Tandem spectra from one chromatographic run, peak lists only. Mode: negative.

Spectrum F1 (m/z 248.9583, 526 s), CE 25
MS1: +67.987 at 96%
112.9837 100
180.9104 20

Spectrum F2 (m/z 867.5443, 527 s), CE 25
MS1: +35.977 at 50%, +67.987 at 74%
96.9585 66
154.9799 42
281.2475 65
287.9690 44
309.8372 46
327.2293 78
328.2336 50
546.2330 44
615.2795 47
635.3206 42
817.5504 100

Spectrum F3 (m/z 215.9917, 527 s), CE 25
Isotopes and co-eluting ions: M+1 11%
144.0072 2
215.9912 100

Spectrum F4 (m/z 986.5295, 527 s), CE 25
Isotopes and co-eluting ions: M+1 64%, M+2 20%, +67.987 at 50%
112.9838 100
180.9711 10

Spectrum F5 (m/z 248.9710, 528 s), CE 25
112.9838 85
180.9104 16
248.9713 100

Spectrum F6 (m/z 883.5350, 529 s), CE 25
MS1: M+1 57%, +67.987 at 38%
112.9838 100
180.9711 11
599.3190 7
687.5427 16
883.5389 5

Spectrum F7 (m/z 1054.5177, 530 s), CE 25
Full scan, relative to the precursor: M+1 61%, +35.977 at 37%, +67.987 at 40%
112.9839 100
130.9440 9
168.0356 12
728.9569 11
922.3533 11

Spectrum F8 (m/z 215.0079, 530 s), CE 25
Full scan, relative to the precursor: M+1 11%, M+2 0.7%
215.0078 100
215.0470 1
215.0570 1
215.1269 1

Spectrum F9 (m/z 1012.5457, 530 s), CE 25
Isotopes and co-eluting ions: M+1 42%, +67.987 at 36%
112.9838 100
180.9710 8

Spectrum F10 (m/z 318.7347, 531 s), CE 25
77.3129 1
93.7253 1
95.1684 1
110.9370 1
138.9048 2
301.5219 3
301.5611 3
318.7349 100

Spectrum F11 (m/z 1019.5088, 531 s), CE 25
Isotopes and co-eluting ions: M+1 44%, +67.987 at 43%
112.9838 100
133.0499 5
180.9712 24
186.9279 6
248.8977 9
248.9591 32
371.8622 5
465.2242 5
526.5171 6
644.4121 6

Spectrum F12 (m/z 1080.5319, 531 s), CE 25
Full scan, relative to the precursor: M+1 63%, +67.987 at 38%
104.9528 6
110.9239 7
112.9837 100
119.9266 7
168.0302 7
180.9704 20
258.0900 6
306.7816 6
929.7886 8

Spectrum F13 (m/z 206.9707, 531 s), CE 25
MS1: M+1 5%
118.9911 15
161.0440 4
162.9809 100
206.9708 47

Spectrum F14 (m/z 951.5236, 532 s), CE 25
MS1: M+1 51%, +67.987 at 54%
112.9838 100
180.9708 10
248.9587 8

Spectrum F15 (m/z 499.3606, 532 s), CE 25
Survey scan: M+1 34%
97.0642 6
110.9301 6
125.0953 97
158.9759 6
159.8806 5
187.0954 48
226.9660 8
243.1217 34
255.2312 100
261.1324 49
268.1336 5
294.8846 12
362.8793 5
499.3643 40

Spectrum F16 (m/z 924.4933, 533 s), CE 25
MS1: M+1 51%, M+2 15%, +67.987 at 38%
152.9940 22
262.0091 6
283.2635 36
327.2299 9
419.2541 34
459.2485 5
463.2230 4
546.2773 28
590.2480 10
769.4711 13
856.5057 100
924.4910 20

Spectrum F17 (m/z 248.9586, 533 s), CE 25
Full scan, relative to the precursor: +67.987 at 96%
112.9838 100
180.9104 21

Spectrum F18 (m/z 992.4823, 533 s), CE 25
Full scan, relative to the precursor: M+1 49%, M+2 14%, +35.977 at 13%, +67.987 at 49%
152.9944 6
283.2627 21
327.2292 6
419.2532 18
459.2460 5
546.2787 19
590.2494 7
668.2036 5
769.4697 16
798.2058 6
856.5048 100
856.6865 7
924.4960 45
941.6495 5

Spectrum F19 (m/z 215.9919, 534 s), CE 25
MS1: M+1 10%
144.0073 3
215.9913 100

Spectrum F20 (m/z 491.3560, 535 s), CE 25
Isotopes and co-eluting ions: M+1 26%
128.1649 80
178.8715 100
416.3224 87

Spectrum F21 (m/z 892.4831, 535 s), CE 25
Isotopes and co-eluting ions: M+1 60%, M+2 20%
118.1402 10
152.9940 18
217.8830 11
257.9877 11
283.2619 37
419.2565 28
419.3210 11
441.7087 13
546.2802 28
769.4813 19
856.5037 100

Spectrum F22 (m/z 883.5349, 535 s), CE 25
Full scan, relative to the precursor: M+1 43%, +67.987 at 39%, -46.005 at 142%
112.9838 100
114.9931 4
180.9711 9
328.8666 4
463.9643 5
594.9638 5
616.7526 6
687.5376 12
883.5463 12

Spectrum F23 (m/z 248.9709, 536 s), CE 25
112.9838 82
180.9106 16
248.9713 100

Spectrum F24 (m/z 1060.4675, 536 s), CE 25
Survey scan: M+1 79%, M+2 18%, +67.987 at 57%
110.9317 15
283.2610 15
419.2562 25
546.2798 14
856.5078 100
924.5039 71

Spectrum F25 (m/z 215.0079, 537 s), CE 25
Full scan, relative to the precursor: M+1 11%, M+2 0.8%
214.9593 1
214.9689 1
215.0078 100
215.0467 1
215.0564 1

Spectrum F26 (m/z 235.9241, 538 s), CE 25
77.1311 13
78.6411 11
85.0443 13
87.9235 27
88.9318 13
103.9184 100
105.9339 15
123.9445 17
146.9367 25
168.0257 95
190.9262 35

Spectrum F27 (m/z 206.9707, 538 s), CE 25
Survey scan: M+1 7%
118.9912 15
162.9810 100
206.9708 42

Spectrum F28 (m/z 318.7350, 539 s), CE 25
112.9433 1
174.9536 3
229.1706 2
318.7346 100

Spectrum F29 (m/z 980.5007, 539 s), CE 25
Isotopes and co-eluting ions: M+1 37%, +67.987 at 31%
87.0239 6
110.9179 8
112.9838 100
126.9034 17
180.9717 7
790.9007 6

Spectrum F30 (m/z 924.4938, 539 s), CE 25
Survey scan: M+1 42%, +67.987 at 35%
146.9357 9
152.9944 16
283.2627 27
327.2310 11
419.2553 29
506.2824 9
546.2742 21
581.3503 11
724.5732 9
769.4728 17
856.5020 100
878.4697 19
897.9006 10
924.4829 28

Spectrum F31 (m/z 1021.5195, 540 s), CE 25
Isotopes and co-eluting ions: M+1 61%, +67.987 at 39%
152.9936 4
241.0105 16
283.2626 15
303.2309 17
419.2541 13
581.3048 10
885.5441 100

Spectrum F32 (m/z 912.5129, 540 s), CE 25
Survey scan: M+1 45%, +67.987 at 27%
112.9839 100
126.9033 55
180.9718 10
188.0536 8
241.0099 14
301.9993 8
303.2316 11
332.9904 8
347.8636 8
402.1065 8
409.9901 9
506.8337 8

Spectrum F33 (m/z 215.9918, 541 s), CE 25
144.0071 3
215.9914 100

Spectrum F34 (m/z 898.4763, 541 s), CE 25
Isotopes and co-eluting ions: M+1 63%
104.0276 6
110.9319 7
112.9837 17
140.0099 7
152.8169 7
168.0386 8
255.2304 44
283.2411 26
327.2308 75
409.8706 7
452.2719 11
542.1722 8
562.0924 6
762.5038 100

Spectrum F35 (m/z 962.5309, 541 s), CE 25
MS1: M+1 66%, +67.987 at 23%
112.9839 100
180.9714 11
748.4536 4

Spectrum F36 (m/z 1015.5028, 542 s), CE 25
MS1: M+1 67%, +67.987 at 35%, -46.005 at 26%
110.9851 7
148.9210 6
236.9456 10
254.9579 9
371.0038 14
398.9977 40
412.0903 7
417.0094 100
637.2624 13
657.2339 14
666.2655 7
683.2683 24
703.2372 12
828.5797 7

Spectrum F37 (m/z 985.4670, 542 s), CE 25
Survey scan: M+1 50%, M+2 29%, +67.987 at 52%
96.9583 60
110.9170 20
312.9395 61
326.9179 24
386.9756 35
653.2364 100
673.2076 69
685.2255 80
729.6344 20
818.4898 20
886.5438 45
985.4639 66

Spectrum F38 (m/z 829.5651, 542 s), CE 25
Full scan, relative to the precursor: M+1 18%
255.2313 38
256.2340 38
257.2378 18
260.2444 7
303.2306 72
304.2340 100
305.2370 65
306.2405 17
481.3115 6
482.3116 9
483.3132 5
767.5388 6
768.5421 20
769.5444 84

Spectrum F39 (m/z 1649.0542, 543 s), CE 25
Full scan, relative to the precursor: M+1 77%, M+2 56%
116.6355 8
241.0099 22
283.2616 18
301.5190 15
301.5551 20
303.2296 15
419.2470 11
508.4413 8
581.3041 10
630.6254 8
885.5450 100
951.4320 11
1077.2909 9
1595.8126 10

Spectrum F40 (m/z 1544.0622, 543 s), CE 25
140.0100 5
196.0363 4
229.1943 6
255.2309 68
283.2411 40
327.2305 100
452.2747 18
762.5032 87
763.5063 6

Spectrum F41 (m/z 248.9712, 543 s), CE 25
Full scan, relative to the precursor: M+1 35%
94.0535 1
112.9838 1
131.1208 1
144.8708 1
159.0918 1
248.9713 100

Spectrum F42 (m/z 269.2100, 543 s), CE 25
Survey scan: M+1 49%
117.0592 2
225.2206 5
251.1266 2
269.2101 100

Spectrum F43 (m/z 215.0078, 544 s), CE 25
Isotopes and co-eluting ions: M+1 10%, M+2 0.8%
214.9593 1
215.0078 100
215.0564 1
215.1268 1

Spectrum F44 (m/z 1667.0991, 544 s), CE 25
152.9941 4
222.9991 4
241.0098 17
283.2622 19
303.2306 19
419.2537 11
581.3068 9
885.5444 100

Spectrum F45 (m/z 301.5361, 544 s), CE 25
78.6669 86
87.6523 72
89.4407 69
93.4871 59
97.5543 59
98.2632 61
100.1551 65
118.2837 56
229.4049 100
253.8627 62
264.5921 59
270.4929 65

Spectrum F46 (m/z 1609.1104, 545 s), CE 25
255.2308 35
259.2415 6
301.5568 6
303.2307 100
480.3051 9
766.5344 78
767.5338 7

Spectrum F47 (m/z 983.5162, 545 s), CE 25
96.9584 94
174.9543 30
229.2271 11
303.2329 14
419.2530 14
885.5468 100
916.7590 17

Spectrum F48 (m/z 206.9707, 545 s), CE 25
118.9912 15
162.9809 100
206.9708 42

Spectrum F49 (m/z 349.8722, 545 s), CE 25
126.9033 10
132.9410 3
156.8024 3
185.1234 3
193.0988 2
257.1496 3
349.8723 100

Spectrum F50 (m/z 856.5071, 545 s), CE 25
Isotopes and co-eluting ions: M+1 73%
121.1468 6
152.9936 13
196.0362 10
281.2467 65
283.2361 26
303.2309 7
305.0637 6
327.2308 100
419.2518 13
478.2885 11
546.2842 8
788.5238 54
795.5750 9
856.5124 27

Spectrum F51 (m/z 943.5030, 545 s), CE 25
121.8633 11
160.9733 11
241.0107 18
283.2612 19
303.2328 15
727.6762 14
885.5453 100

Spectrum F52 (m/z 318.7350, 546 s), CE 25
84.8164 2
97.9288 2
140.3710 2
256.6517 2
318.7348 100

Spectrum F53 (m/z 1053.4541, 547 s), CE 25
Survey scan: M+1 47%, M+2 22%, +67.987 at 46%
93.0124 54
148.1194 58
174.9534 91
247.9838 51
304.2611 52
312.9400 57
653.2365 100

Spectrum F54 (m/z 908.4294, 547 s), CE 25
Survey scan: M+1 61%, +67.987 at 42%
96.9583 100
126.9028 81
216.2083 17
290.1366 17
291.0885 16
307.2375 18
478.2990 20
552.2032 29
643.4790 18

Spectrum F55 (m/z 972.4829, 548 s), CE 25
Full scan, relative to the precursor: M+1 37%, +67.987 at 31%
96.9585 55
102.9470 27
126.0897 21
146.9367 100
164.9453 34
190.9267 40
820.3273 21
904.4990 25

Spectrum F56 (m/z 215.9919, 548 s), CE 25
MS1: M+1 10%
144.0071 2
215.9915 100

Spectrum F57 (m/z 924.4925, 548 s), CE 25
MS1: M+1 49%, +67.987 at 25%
112.9838 12
281.2467 49
283.2397 25
327.2304 77
478.2907 16
788.5189 100
856.5082 21

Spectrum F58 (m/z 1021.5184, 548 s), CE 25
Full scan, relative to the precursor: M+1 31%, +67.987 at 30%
241.0103 22
283.2624 13
299.2036 6
303.2301 19
419.2534 9
559.4053 6
581.3071 9
633.1906 6
691.9002 6
772.8831 6
836.1255 6
885.5455 100

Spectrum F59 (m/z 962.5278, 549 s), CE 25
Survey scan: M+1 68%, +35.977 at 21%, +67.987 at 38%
112.9838 100
130.8540 5
180.9717 7
203.1743 5
260.3094 6
283.9713 5
360.6915 5
453.4068 6
781.0393 6
894.4756 11

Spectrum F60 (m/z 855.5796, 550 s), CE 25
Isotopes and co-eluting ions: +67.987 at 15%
96.9583 34
142.8432 11
168.0378 10
281.2455 37
282.2498 42
283.2534 28
303.2290 79
304.2338 100
305.2390 60
306.2413 21
487.0636 12
794.5444 15
795.5597 84

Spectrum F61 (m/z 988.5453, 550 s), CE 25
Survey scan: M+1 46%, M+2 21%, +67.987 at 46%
112.9838 100
180.9713 6

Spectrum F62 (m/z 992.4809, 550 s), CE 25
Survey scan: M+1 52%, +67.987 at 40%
85.0711 15
112.9845 40
197.2069 14
277.8822 14
281.2451 35
283.2411 23
327.2316 58
356.0695 17
396.3125 15
417.0083 24
788.5188 100
856.5099 35

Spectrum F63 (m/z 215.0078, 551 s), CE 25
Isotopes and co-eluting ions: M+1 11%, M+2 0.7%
214.9585 1
215.0078 100
215.0712 1
215.1268 1

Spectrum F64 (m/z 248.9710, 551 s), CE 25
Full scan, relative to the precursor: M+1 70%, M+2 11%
112.9837 24
180.9110 5
248.9712 100

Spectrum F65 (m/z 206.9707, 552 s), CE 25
118.9913 16
162.9809 100
206.9707 42

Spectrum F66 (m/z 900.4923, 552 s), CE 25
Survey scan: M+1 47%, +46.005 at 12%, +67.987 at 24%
110.9286 6
152.9938 16
205.8491 6
281.0190 6
283.2626 21
303.2306 11
419.2545 24
546.2758 24
566.2535 6
745.4678 10
804.0590 6
832.5056 100
837.8517 6
900.4886 20

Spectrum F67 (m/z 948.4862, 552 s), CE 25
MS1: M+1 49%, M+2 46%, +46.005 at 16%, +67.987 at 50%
102.9470 39
145.9405 7
146.9367 100
190.9263 45

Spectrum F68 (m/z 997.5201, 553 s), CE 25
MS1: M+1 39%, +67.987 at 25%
102.9550 37
142.9465 15
186.2146 16
226.7586 14
379.7788 17
419.2534 25
459.1970 15
641.2752 13
818.5299 19
861.5436 100

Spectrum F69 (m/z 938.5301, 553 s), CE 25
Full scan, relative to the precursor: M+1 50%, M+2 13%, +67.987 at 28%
112.9838 100
180.9706 8

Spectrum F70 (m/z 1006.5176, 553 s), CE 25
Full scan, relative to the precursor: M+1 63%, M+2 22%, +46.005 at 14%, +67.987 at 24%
112.9839 100
180.9716 7
248.9581 5

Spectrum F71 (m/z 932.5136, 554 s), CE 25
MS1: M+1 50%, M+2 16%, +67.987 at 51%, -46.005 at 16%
146.9593 31
174.9542 100

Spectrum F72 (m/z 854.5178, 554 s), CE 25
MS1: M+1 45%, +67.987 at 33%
79.9557 5
96.9583 100
281.2462 6
303.2313 13
304.2349 9
305.2367 4

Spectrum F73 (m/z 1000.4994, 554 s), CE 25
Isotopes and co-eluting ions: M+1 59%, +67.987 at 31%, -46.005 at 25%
146.9593 17
174.9542 100
242.9418 15
519.4299 5
529.4625 4
734.7971 4
799.4050 5
801.0227 4
901.1988 4

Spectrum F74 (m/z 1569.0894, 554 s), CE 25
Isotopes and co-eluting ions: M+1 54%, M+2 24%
78.9575 21
152.9937 41
283.2621 100
284.2644 4
301.5485 10
303.2317 30
419.2542 78
437.2641 31
439.2236 10
723.4938 92
724.4946 4
810.5245 67

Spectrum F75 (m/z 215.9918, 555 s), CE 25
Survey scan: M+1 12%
144.0070 2
215.9915 100

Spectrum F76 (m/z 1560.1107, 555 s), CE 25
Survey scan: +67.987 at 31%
255.2310 33
279.2310 100
301.5492 7
480.3055 6
742.5357 78

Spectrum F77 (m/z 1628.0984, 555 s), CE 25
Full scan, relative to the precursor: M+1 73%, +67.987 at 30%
87.6537 4
110.9842 4
112.9838 100
138.7151 5
144.8951 4
279.2296 12
301.5215 4
301.5546 9
742.5311 12

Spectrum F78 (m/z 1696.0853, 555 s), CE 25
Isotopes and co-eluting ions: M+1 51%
81.0213 15
110.9272 16
112.9841 100
181.7816 13
183.5373 15
199.2063 15
214.5060 13
227.4113 21
227.4331 16
248.7515 17
279.2311 16
301.5486 33
799.4053 14
922.5065 16

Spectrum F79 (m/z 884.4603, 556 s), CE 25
126.9031 100
255.2323 6
279.2314 15
742.5348 6

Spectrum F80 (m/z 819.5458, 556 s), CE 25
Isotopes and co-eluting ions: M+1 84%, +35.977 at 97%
135.0626 49
214.0847 53
279.2297 100
281.2465 60
341.3255 53

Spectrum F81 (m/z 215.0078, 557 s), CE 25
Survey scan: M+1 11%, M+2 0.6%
214.9590 1
215.0078 100
215.0562 1

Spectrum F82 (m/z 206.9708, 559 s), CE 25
118.9912 16
162.9809 100
206.9708 46

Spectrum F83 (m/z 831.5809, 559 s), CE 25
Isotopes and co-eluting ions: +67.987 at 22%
81.0837 6
99.0457 6
117.1048 6
168.0404 8
279.2311 89
280.2346 100
281.2398 75
282.2492 57
283.2520 31
508.3268 10
763.5079 8
769.5536 11
770.5502 22
771.5612 90

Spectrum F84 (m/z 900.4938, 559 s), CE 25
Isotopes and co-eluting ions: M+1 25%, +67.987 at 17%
105.9428 7
152.9939 15
157.9673 6
283.2620 29
419.2549 22
546.2791 30
745.4781 13
750.9396 8
799.8580 7
832.5077 100
834.0862 7
900.4925 26

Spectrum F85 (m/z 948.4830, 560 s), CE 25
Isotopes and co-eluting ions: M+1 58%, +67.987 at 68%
96.9584 59
102.9470 47
146.9367 100
164.9251 19
164.9457 24
182.8225 12
190.9274 69
231.1431 12
920.5729 18

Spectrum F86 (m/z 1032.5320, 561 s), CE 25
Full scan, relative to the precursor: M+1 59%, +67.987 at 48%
102.9068 5
112.9837 100
117.0059 4
144.8860 5
180.9702 10
248.9576 6
251.7909 5
571.2720 6
746.5691 6
859.8015 5

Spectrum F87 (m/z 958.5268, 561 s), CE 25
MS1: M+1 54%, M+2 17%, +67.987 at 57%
144.8925 6
146.9592 36
174.9539 100
255.2308 8
303.2308 19
375.2342 5
420.1018 5
517.6604 5
532.5464 6
738.5038 18

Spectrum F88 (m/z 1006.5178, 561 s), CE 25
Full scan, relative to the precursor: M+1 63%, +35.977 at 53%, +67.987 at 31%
112.9838 100
180.9715 9
220.9608 7
248.9592 7
542.2714 7
711.0015 7
870.4664 10

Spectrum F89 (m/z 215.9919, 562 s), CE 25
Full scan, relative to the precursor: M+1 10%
144.0071 2
215.9912 100

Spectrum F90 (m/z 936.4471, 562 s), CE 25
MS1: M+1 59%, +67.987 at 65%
146.9587 8
174.9544 28
177.1399 5
297.9991 12
303.2311 14
365.0224 6
433.1887 11
483.9261 5
489.0284 6
536.2257 23
584.2270 10
868.4619 100
914.4732 6

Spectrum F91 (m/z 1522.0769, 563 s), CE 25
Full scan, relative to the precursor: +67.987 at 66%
108.3739 8
110.9388 10
165.5998 8
179.2019 8
231.1836 10
255.2317 46
303.2303 100
452.2768 11
597.4276 9
738.5027 54
930.3207 8
1028.0471 8
1360.0122 9
1469.7396 9

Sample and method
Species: Mus musculus
MS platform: Thermo Q Exactive Plus Orbitrap
Preparation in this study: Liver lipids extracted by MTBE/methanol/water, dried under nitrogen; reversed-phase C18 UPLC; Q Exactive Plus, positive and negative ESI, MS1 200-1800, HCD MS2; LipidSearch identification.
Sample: genotype: wild type; time: 16 weeks; treatment: normal diet; material: liver; method: negative mode, reversed phase C18
Title: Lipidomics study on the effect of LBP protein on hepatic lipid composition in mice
